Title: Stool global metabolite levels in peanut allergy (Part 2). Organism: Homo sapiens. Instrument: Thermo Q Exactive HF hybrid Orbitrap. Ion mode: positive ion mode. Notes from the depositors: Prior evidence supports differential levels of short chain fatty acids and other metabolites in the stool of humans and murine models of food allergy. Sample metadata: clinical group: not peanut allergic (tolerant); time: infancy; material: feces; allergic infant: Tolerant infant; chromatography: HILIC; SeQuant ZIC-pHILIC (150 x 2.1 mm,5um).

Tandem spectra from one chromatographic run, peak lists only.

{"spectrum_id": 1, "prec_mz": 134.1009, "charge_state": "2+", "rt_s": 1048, "msms": {"58.9335": 4,"69.2363": 3,"70.0660": 37,"70.6936": 3,"71.0693": 100,"72.1051": 3,"75.2568": 3,"75.2713": 4,"77.9404": 4,"78.4563": 3,"78.4782": 4,"78.5206": 5,"78.5330": 3,"78.5633": 4,"78.5681": 4,"78.5788": 3,"78.5856": 3,"78.5984": 4,"78.6298": 3,"79.0552": 4,"82.0308": 3,"82.1150": 3,"85.7975": 3,"85.8215": 4,"85.8886": 4,"86.3607": 5,"89.9154": 3,"94.2598": 3,"94.3274": 3,"96.2233": 4,"107.8771": 4,"116.0902": 5,"117.0744": 42,"128.3120": 3,"132.3836": 4,"135.7455": 3}}

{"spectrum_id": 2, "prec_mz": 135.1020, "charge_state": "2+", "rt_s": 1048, "msms": {"64.4086": 13,"68.9755": 15,"69.0700": 13,"70.0659": 26,"71.8794": 15,"73.0656": 100,"75.0444": 13,"75.0497": 15,"77.8015": 14,"77.9343": 20,"78.3001": 18,"78.3396": 15,"78.3451": 17,"78.3506": 24,"81.8046": 24,"81.8633": 20,"81.8687": 26,"85.5338": 17,"85.5390": 15,"85.5662": 13,"85.5772": 14,"85.6285": 25,"85.6347": 23,"86.3543": 15,"89.5584": 14,"89.6600": 16,"89.6992": 15,"93.8750": 15,"93.9178": 14,"93.9771": 16,"96.2159": 16,"98.6206": 15,"103.4906": 15,"107.8686": 18,"114.8113": 14,"118.0755": 19}}

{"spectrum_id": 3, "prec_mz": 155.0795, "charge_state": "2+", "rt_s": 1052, "msms": {"50.0259": 6,"61.5069": 6,"67.0551": 8,"67.3236": 7,"70.1601": 7,"70.2287": 7,"73.0430": 8,"73.0670": 8,"76.2077": 8,"76.2122": 9,"76.2568": 9,"79.5555": 8,"83.1286": 8,"83.1384": 8,"83.1780": 6,"86.3510": 10,"87.0018": 8,"87.1079": 8,"91.1777": 7,"91.2085": 7,"95.6952": 7,"110.3963": 8,"111.2047": 7,"132.6841": 8,"137.0688": 12,"138.0528": 100,"144.2074": 9,"155.0792": 100}}

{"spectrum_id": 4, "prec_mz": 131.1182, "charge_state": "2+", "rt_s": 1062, "msms": {"54.1219": 2,"55.0552": 1,"58.9315": 2,"60.0455": 2,"61.3879": 1,"64.4083": 1,"72.0452": 9,"72.0816": 52,"72.5844": 1,"75.7043": 1,"78.7947": 1,"78.8221": 1,"78.8379": 1,"78.8499": 1,"78.9345": 1,"78.9875": 1,"78.9923": 1,"79.0299": 2,"79.0371": 1,"82.3938": 1,"82.5535": 1,"82.5868": 2,"84.9710": 1,"86.3816": 1,"90.4519": 1,"94.7764": 1,"94.8099": 2,"107.8686": 2,"114.0918": 100,"131.1181": 21}}

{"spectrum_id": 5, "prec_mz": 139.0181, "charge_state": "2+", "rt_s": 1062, "msms": {"56.9658": 4,"92.0582": 7,"93.0707": 1,"94.0740": 6,"96.0535": 3,"104.0581": 9,"106.0488": 3,"121.0650": 7,"122.0685": 100,"154.0453": 1}}

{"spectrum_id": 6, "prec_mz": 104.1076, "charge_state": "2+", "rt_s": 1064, "msms": {"58.0660": 6,"59.0739": 1,"60.0817": 21,"69.0345": 1,"70.0312": 1,"70.0815": 1,"70.6916": 1,"71.8910": 1,"72.8961": 1,"72.9777": 1,"72.9816": 1,"73.0310": 1,"73.0990": 1,"76.1753": 1,"76.1847": 1,"77.9374": 1,"79.4573": 1,"79.5323": 1,"79.6836": 1,"83.0255": 1,"83.1054": 1,"86.0605": 1,"87.0446": 8,"104.1075": 100,"107.8711": 1}}

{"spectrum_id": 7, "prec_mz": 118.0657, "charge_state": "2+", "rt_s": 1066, "msms": {"53.0394": 7,"54.1254": 5,"55.0552": 17,"55.9358": 4,"58.9352": 4,"67.2104": 4,"70.0660": 7,"70.0750": 3,"70.1192": 3,"72.0816": 84,"73.0016": 4,"73.0722": 4,"73.1200": 4,"73.1818": 4,"76.1403": 5,"76.2160": 4,"77.0395": 6,"77.9409": 5,"79.4343": 4,"79.4484": 4,"79.4600": 4,"79.4863": 5,"79.5126": 5,"79.6630": 4,"83.0121": 3,"83.0857": 5,"86.8165": 5,"87.1039": 4,"95.0498": 40,"96.2202": 5,"105.0450": 27,"107.8749": 5,"110.6169": 4,"118.0655": 100,"121.7841": 5,"132.5902": 5}}

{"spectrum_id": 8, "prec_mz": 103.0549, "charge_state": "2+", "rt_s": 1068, "msms": {"53.0394": 3,"62.4453": 2,"64.4077": 3,"69.9958": 2,"70.0751": 2,"70.1011": 2,"71.2881": 2,"72.9283": 3,"72.9535": 2,"72.9667": 2,"72.9742": 2,"72.9962": 3,"73.0110": 2,"73.0266": 3,"73.0756": 2,"73.0810": 3,"73.0940": 3,"76.1127": 3,"76.1640": 3,"76.1690": 2,"76.2155": 2,"76.2407": 3,"77.0394": 3,"79.5125": 2,"83.1350": 3,"83.1689": 2,"86.0607": 100,"86.0969": 32,"95.0499": 16,"95.3807": 3,"97.2266": 2,"103.0548": 89,"105.0452": 8,"107.8625": 3,"116.0683": 2,"121.7724": 2}}

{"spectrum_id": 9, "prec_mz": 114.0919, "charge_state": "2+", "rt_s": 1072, "msms": {"54.0166": 1,"55.0552": 1,"68.0504": 6,"69.0706": 6,"70.0523": 1,"70.1019": 1,"70.1469": 1,"72.0452": 1,"72.0817": 3,"72.9314": 1,"72.9864": 1,"73.0314": 1,"73.0358": 1,"73.0503": 1,"73.0549": 1,"73.1025": 1,"76.1113": 1,"76.1214": 1,"76.1735": 1,"76.1984": 1,"79.0550": 8,"79.4562": 1,"79.4672": 1,"79.5230": 1,"79.5436": 1,"79.5487": 1,"86.9136": 1,"86.9439": 1,"86.9499": 1,"95.3922": 1,"96.0813": 4,"97.0650": 1,"107.8669": 1,"114.0918": 100,"122.8236": 1,"132.5631": 1}}

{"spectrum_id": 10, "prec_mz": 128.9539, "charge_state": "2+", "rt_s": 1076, "msms": {"62.9826": 21,"64.4153": 2,"70.0649": 2,"70.6944": 2,"72.9353": 2,"72.9789": 2,"73.0621": 2,"73.0950": 2,"73.1020": 2,"76.0225": 2,"76.0533": 2,"76.1190": 2,"76.1313": 2,"76.2035": 2,"79.4434": 2,"79.6308": 2,"83.1305": 2,"83.2012": 2,"83.2165": 2,"107.8789": 2,"110.6709": 2,"128.9537": 100,"138.5665": 2}}

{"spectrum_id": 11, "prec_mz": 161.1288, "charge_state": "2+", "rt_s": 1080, "msms": {"62.1032": 1,"67.0551": 1,"67.2327": 1,"67.2647": 1,"67.3020": 1,"70.0660": 100,"72.0816": 16,"72.8111": 1,"73.1346": 1,"73.1555": 1,"75.0352": 1,"76.1249": 1,"77.9394": 1,"83.1294": 1,"84.0815": 11,"96.2224": 1,"105.1327": 1,"130.0865": 87,"144.1021": 17,"154.5331": 1,"161.1286": 14}}

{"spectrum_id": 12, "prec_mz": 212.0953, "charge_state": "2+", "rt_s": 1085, "msms": {"58.0661": 5,"59.0501": 1,"72.0816": 5,"88.0763": 2,"90.0922": 3,"123.0114": 3,"168.0690": 1,"212.0954": 100}}

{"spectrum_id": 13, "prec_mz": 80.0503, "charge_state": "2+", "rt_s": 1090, "msms": {"53.0395": 2,"80.0502": 100}}

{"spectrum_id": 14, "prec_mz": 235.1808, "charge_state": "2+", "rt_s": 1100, "msms": {"58.0661": 5,"86.0972": 100,"235.1808": 52}}

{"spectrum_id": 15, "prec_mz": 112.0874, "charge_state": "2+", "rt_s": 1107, "msms": {"54.1241": 1,"58.9306": 1,"68.0503": 7,"69.6562": 1,"72.4452": 1,"72.6018": 1,"75.5569": 1,"75.7288": 1,"78.8780": 1,"79.0312": 1,"83.0610": 8,"86.2072": 1,"86.3546": 2,"86.3597": 2,"94.8164": 1,"95.0610": 100,"96.2165": 1,"107.8711": 1,"112.0874": 35,"121.7789": 1}}

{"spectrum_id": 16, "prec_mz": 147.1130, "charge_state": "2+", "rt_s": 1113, "msms": {"64.7925": 3,"69.1914": 4,"69.2054": 3,"70.0660": 100,"72.0905": 4,"75.1225": 4,"75.1462": 5,"77.8086": 3,"77.9335": 4,"78.3810": 3,"78.4215": 7,"78.4272": 3,"78.4467": 3,"78.5873": 4,"78.8418": 3,"81.9066": 3,"85.7783": 4,"86.3528": 4,"89.7149": 3,"89.7363": 4,"96.2122": 5,"101.6600": 4,"130.0864": 60,"132.5156": 4,"147.1132": 4}}

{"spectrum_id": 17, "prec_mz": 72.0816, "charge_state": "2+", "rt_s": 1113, "msms": {"55.0551": 2,"58.9311": 1,"69.4301": 1,"69.4896": 1,"72.0816": 100,"75.4988": 1,"86.3589": 1}}

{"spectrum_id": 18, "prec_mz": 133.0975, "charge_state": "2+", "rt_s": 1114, "msms": {"50.2305": 1,"51.5363": 2,"54.1202": 2,"58.9285": 2,"62.0293": 2,"66.6142": 2,"70.0660": 100,"72.8126": 2,"72.9397": 2,"75.8612": 2,"75.8936": 2,"77.9318": 2,"79.2288": 2,"79.3410": 2,"79.4286": 2,"82.7531": 2,"82.9087": 2,"83.0282": 2,"107.8706": 2,"115.0873": 4,"116.0710": 48,"133.0971": 5}}

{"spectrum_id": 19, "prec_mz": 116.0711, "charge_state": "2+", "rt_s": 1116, "msms": {"54.1196": 2,"55.0922": 1,"58.9286": 1,"66.0928": 1,"70.0660": 100,"72.2170": 2,"72.2209": 2,"75.3240": 2,"78.5187": 1,"78.5676": 1,"78.6353": 2,"78.6400": 1,"78.6457": 1,"78.7265": 1,"78.8030": 1,"82.0458": 1,"82.0690": 1,"82.1639": 1,"82.1752": 1,"85.9831": 2,"86.0974": 1,"86.3504": 2,"94.2373": 1,"94.2441": 1,"96.2119": 2,"98.9922": 2,"103.8620": 1,"107.8650": 2,"116.0711": 28}}

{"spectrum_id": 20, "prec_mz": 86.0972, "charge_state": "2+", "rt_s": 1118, "msms": {"58.0663": 1,"58.9318": 1,"59.6084": 1,"64.3774": 1,"64.4104": 1,"64.4337": 1,"66.9774": 1,"67.0006": 1,"69.0343": 1,"69.0707": 6,"69.6564": 1,"69.7383": 1,"69.7424": 1,"69.7628": 1,"69.7749": 1,"69.7796": 1,"69.7838": 1,"72.6775": 1,"72.6990": 1,"72.7174": 1,"72.7402": 1,"72.7641": 1,"75.8019": 2,"75.8252": 1,"77.9358": 1,"79.0443": 1,"79.1324": 1,"79.1572": 1,"82.6178": 1,"82.6868": 1,"82.7187": 1,"82.7696": 1,"86.0971": 100,"94.9239": 1,"104.6964": 1}}

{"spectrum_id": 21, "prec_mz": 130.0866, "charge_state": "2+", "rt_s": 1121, "msms": {"54.1253": 1,"58.9309": 1,"70.0660": 100,"70.6890": 1,"72.4451": 2,"72.4496": 2,"72.4928": 1,"75.5590": 1,"75.5639": 2,"75.5774": 1,"75.6096": 2,"75.6147": 1,"77.8168": 1,"78.8829": 2,"78.9098": 1,"78.9310": 1,"78.9371": 2,"82.3984": 1,"82.4036": 1,"82.4258": 1,"82.4549": 1,"84.0815": 2,"86.1838": 1,"86.2191": 1,"86.2284": 1,"86.2747": 1,"94.6396": 1,"94.6847": 1,"107.8716": 1,"130.0864": 42}}

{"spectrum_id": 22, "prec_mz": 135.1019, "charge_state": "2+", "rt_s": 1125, "msms": {"51.6384": 13,"72.7337": 14,"72.8006": 16,"73.0657": 100,"75.6685": 13,"75.8552": 13,"75.8604": 14,"75.9317": 16,"75.9538": 15,"77.9359": 23,"79.2223": 13,"79.2749": 18,"82.8320": 14,"82.8810": 13,"86.3558": 24,"92.3166": 14,"95.0284": 13,"95.0888": 13,"96.2177": 12,"107.8716": 18,"110.1960": 12,"116.0212": 13,"116.1930": 14,"132.2386": 16,"154.2393": 14}}

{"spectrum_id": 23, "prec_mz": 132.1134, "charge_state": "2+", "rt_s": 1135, "msms": {"52.3549": 4,"55.0552": 18,"64.4137": 6,"72.0816": 51,"72.6632": 4,"72.7144": 5,"72.7579": 5,"72.7624": 5,"75.8432": 4,"77.8288": 4,"79.0423": 4,"79.1165": 5,"79.1372": 6,"79.1429": 5,"79.1690": 5,"79.2933": 4,"79.3219": 6,"79.3287": 5,"79.3636": 5,"82.6944": 4,"82.7572": 4,"86.0971": 55,"86.3595": 6,"86.4921": 5,"86.6705": 5,"95.2141": 4,"96.2233": 7,"98.0605": 65,"104.6807": 5,"106.2669": 4,"115.0871": 100,"115.9315": 4,"121.7782": 4,"132.1134": 6,"141.5945": 5,"154.3554": 7}}

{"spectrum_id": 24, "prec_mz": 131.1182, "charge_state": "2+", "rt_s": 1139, "msms": {"58.9343": 3,"64.4134": 3,"65.8132": 2,"66.5387": 2,"70.0659": 4,"70.6939": 2,"71.0692": 15,"72.0452": 5,"72.0816": 61,"72.1250": 2,"72.2238": 3,"75.3036": 3,"77.9396": 3,"78.5845": 2,"78.5982": 3,"78.6095": 2,"78.6442": 3,"78.7371": 2,"82.1536": 3,"82.1749": 2,"85.0848": 3,"85.8924": 2,"85.9207": 3,"85.9264": 3,"85.9544": 3,"86.3596": 3,"89.9652": 2,"89.9716": 3,"90.0681": 2,"98.9677": 2,"103.8539": 3,"103.9803": 2,"107.8733": 3,"107.9510": 4,"114.0918": 100,"131.1182": 14}}

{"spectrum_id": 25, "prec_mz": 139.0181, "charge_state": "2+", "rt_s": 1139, "msms": {"56.9657": 56,"58.2972": 8,"58.9334": 8,"61.5548": 7,"69.5933": 6,"72.4290": 7,"72.5006": 9,"75.5408": 8,"75.5462": 7,"75.5653": 8,"75.6174": 10,"75.7804": 9,"77.7622": 10,"77.8206": 6,"78.6431": 6,"78.8365": 6,"78.9393": 15,"78.9438": 10,"79.0365": 9,"79.0601": 7,"79.0837": 8,"79.1133": 10,"82.4852": 11,"82.4901": 9,"86.2752": 7,"86.2805": 9,"86.3603": 10,"90.3391": 8,"94.5724": 8,"99.3639": 9,"109.7040": 8,"121.7779": 9,"122.0681": 100,"131.8554": 9,"153.4083": 7,"153.8008": 8}}

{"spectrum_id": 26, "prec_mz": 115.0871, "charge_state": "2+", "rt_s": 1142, "msms": {"55.0552": 68,"56.0140": 10,"58.6572": 4,"58.9323": 6,"65.7291": 4,"66.2968": 3,"66.9222": 4,"69.5730": 4,"69.6460": 5,"70.0659": 47,"72.0816": 54,"72.5012": 5,"72.5060": 5,"72.5107": 4,"72.5786": 5,"72.6177": 5,"75.6231": 4,"75.6476": 4,"75.7005": 5,"75.7421": 4,"75.7588": 6,"78.9451": 5,"79.0274": 5,"79.0336": 5,"82.4913": 4,"82.5797": 6,"86.3197": 5,"86.3592": 7,"86.3770": 7,"86.3832": 4,"90.3475": 5,"94.7351": 4,"98.0605": 100,"107.8749": 6,"115.0870": 53,"132.1796": 5}}

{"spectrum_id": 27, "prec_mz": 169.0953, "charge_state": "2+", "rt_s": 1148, "msms": {"58.9335": 3,"64.4123": 4,"70.7082": 3,"72.9119": 4,"72.9289": 3,"72.9547": 3,"72.9731": 3,"76.0466": 3,"76.0966": 3,"76.1688": 3,"77.8232": 3,"79.3872": 4,"79.4359": 4,"79.4407": 5,"79.4496": 4,"79.4612": 3,"79.5170": 4,"79.5293": 3,"82.9534": 4,"82.9791": 3,"83.0107": 5,"83.0603": 3,"86.8264": 5,"90.9119": 3,"95.2200": 3,"95.2285": 4,"95.2925": 4,"99.9978": 3,"107.8734": 4,"112.3804": 3,"121.7770": 3,"128.9544": 4,"134.0604": 37,"152.0707": 100,"169.0954": 77,"184.4725": 3}}

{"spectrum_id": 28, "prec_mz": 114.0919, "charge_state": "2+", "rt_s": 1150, "msms": {"54.1248": 1,"55.0551": 1,"58.9346": 1,"61.5826": 1,"68.0504": 2,"69.0708": 5,"69.9551": 1,"70.6938": 1,"72.0452": 1,"72.0817": 1,"72.8865": 1,"72.8916": 1,"72.9064": 1,"72.9324": 2,"72.9554": 1,"76.0376": 1,"76.0711": 1,"77.7624": 1,"77.9411": 1,"79.0551": 7,"79.3261": 1,"79.3583": 1,"79.3650": 2,"81.9716": 1,"82.9506": 1,"86.7325": 1,"86.7836": 1,"90.7815": 1,"95.2152": 1,"96.0815": 6,"96.2213": 1,"99.1104": 1,"99.9034": 1,"107.8771": 1,"114.0917": 100}}

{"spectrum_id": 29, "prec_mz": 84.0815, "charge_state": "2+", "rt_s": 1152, "msms": {"54.1243": 1,"55.0551": 1,"56.0504": 16,"66.8579": 1,"67.0551": 2,"69.5887": 1,"69.6147": 1,"69.6382": 1,"69.6672": 1,"72.5456": 1,"72.5658": 1,"72.5703": 1,"72.6015": 1,"72.6178": 1,"72.6396": 1,"75.6613": 1,"75.6657": 1,"75.7657": 1,"75.7722": 1,"77.9385": 1,"78.9867": 1,"78.9914": 1,"79.0145": 1,"79.0488": 1,"82.5366": 1,"82.5605": 1,"84.0815": 100,"86.3312": 1,"86.3366": 1,"86.3583": 1,"86.4028": 1,"87.3267": 1,"90.5238": 1,"99.4606": 1,"99.5892": 1}}

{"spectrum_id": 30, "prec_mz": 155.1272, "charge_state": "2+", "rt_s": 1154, "msms": {"60.0577": 4,"78.8042": 1,"78.8182": 1,"86.1473": 1,"90.0953": 100,"114.0919": 1,"137.1037": 50,"155.1274": 10}}
